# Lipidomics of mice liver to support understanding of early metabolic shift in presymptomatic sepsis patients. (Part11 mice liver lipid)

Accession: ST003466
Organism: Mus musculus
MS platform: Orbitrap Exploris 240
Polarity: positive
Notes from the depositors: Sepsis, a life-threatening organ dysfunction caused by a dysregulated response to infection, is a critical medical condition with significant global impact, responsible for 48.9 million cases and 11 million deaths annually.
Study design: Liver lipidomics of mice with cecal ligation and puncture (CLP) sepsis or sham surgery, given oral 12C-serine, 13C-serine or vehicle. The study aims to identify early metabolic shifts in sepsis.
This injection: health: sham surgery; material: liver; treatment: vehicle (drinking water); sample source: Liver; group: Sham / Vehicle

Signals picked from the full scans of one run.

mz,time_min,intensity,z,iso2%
756.644,5.96,1.6e5,-,-
784.110,5.96,1.6e5,1,-
593.158,5.97,2.6e5,1,39
733.800,5.97,1.5e5,-,-
557.455,6.02,2.4e5,-,-
734.050,6.02,1.6e5,-,-
748.310,6.03,2.0e5,-,-
371.240,6.04,3.8e5,-,-
848.516,6.04,1.9e5,-,-
1026.498,6.04,1.5e5,-,-
856.585,6.05,1.3e6,1,-
810.504,6.05,7.0e5,1,-
890.522,6.05,6.1e5,1,-
794.510,6.05,3.5e5,1,-
222.112,6.05,2.7e5,-,-
242.121,6.05,2.2e5,-,-
350.254,6.05,2.2e5,-,-
767.558,6.05,2.2e5,-,-
687.185,6.06,5.0e5,1,-
864.622,6.06,2.8e5,-,-
886.509,6.06,2.6e5,-,-
964.529,6.06,1.7e5,-,-
844.525,6.07,1.6e6,1,30
702.214,6.07,1.5e6,1,44
802.536,6.07,1.4e6,1,-
685.187,6.07,7.3e5,-,-
896.540,6.07,5.5e5,1,-
962.530,6.07,3.6e5,-,-
201.645,6.07,2.3e5,-,-
686.186,6.08,6.4e5,-,-
818.511,6.08,3.4e5,-,-
958.510,6.08,3.0e5,1,-
723.142,6.08,2.8e5,-,-
595.136,6.09,4.1e5,-,-
526.431,6.12,3.2e5,-,-
203.086,6.13,1.4e6,-,-
864.266,6.13,9.6e5,1,60
891.278,6.13,9.0e5,-,-
445.120,6.13,4.2e5,-,-
212.560,6.13,2.3e5,-,-
817.214,6.14,1.6e6,-,-
816.214,6.14,1.6e6,-,-
851.166,6.14,1.1e6,-,-
299.061,6.14,1.0e6,-,-
360.362,6.14,5.7e5,-,-
285.010,6.14,4.2e5,-,-
856.204,6.14,4.2e5,-,-
851.359,6.15,1.6e6,-,-
878.574,6.15,5.7e5,-,-
212.566,6.15,4.8e5,-,-
851.114,6.15,4.6e5,-,-
225.043,6.15,4.1e5,-,-
227.449,6.15,4.0e5,-,-
212.815,6.15,3.9e5,-,-
213.065,6.15,3.7e5,-,-
223.064,6.15,3.3e5,-,-
877.262,6.16,1.2e6,-,-
355.070,6.16,8.9e5,-,-
764.545,6.16,7.1e5,1,-
268.978,6.16,6.2e5,-,-
359.028,6.16,5.4e5,-,-
371.101,6.16,4.7e5,-,-
288.922,6.16,4.3e5,-,-
350.892,6.16,3.4e5,-,-
818.213,6.17,8.0e5,1,-
857.202,6.17,5.4e5,-,-
730.537,6.18,2.7e5,-,-
834.592,6.19,4.4e5,-,-
760.561,6.19,3.3e5,-,-
389.397,6.20,3.3e5,-,-
440.358,6.20,2.0e5,-,-
564.251,6.21,2.2e5,-,-
239.149,6.22,1.8e5,-,-
753.053,6.23,1.7e5,-,-
520.139,6.23,1.5e5,-,-
654.246,6.25,2.8e5,-,-
609.189,6.25,1.7e5,-,-
751.582,6.26,4.1e5,-,-
519.138,6.26,2.4e5,-,-
892.538,6.26,1.5e5,-,-
582.473,6.27,6.8e5,1,-
760.223,6.27,1.9e5,-,-
595.137,6.28,1.3e6,1,42
758.278,6.28,2.4e5,-,-
350.254,6.28,2.1e5,-,-
432.280,6.28,1.8e5,-,-
470.369,6.28,1.6e5,-,-
723.143,6.29,1.4e6,1,56
707.169,6.29,5.8e5,-,-
938.532,6.29,5.5e5,-,-
708.170,6.29,4.3e5,1,-
810.528,6.29,2.9e5,-,-
728.229,6.29,2.5e5,-,-
468.390,6.29,2.3e5,-,-
376.295,6.29,1.7e5,-,-
744.261,6.30,1.3e6,1,48
941.540,6.30,3.3e5,-,-
864.516,6.30,2.4e5,-,-
579.106,6.30,2.0e5,-,-
716.230,6.30,2.0e5,-,-
